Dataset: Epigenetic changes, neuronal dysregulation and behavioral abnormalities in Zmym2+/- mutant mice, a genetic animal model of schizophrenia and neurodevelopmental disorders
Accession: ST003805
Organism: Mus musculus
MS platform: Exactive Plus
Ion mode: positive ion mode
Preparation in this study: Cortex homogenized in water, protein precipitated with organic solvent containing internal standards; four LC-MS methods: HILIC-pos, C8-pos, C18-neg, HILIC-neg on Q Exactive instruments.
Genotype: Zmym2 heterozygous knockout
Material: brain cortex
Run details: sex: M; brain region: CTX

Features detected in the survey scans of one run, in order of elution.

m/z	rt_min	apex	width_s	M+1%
292.103	7.96	8.4e4	4	-
919.495	7.97	5.9e5	4	99
928.008	7.97	1.7e5	4	82
960.451	7.97	1.4e5	4	83
953.471	7.97	1.2e5	4	-
510.489	7.97	8.7e4	4	34
773.441	7.97	4.2e5	4	53
532.471	7.97	1.8e5	3	35
794.921	7.97	1.3e5	4	-
366.140	7.97	2.5e5	4	17
930.486	7.97	1.5e5	4	103
963.458	7.97	1.4e5	4	107
783.930	7.97	7.9e4	5	119
701.560	7.99	3.1e5	4	42
385.235	8.00	2.4e5	42	-
721.587	8.00	2.3e5	4	-
270.978	8.01	1.2e5	45	-
479.408	8.01	2.1e5	10	-
722.591	8.01	1.1e5	4	-
519.440	8.01	1.1e5	6	33
429.373	8.02	1.6e5	5	-
430.379	8.02	1.8e5	3	46
452.364	8.02	1.1e5	5	-
692.524	8.04	3.0e5	4	47
723.503	8.05	1.2e5	5	42
728.524	8.05	1.4e5	4	55
597.491	8.06	8.2e4	6	-
838.561	8.06	8.6e4	4	52
915.569	8.06	8.0e4	3	66
902.496	8.07	4.0e5	4	53
883.523	8.07	1.1e5	4	-
800.520	8.08	1.4e5	4	53
252.046	8.09	3.2e5	41	-
924.478	8.09	2.2e5	4	56
425.400	8.09	1.8e5	11	26
475.379	8.09	1.3e5	6	36
719.572	8.09	3.3e5	3	55
736.493	8.09	2.3e5	3	51
367.337	8.09	7.6e4	5	-
738.551	8.10	1.1e5	5	47
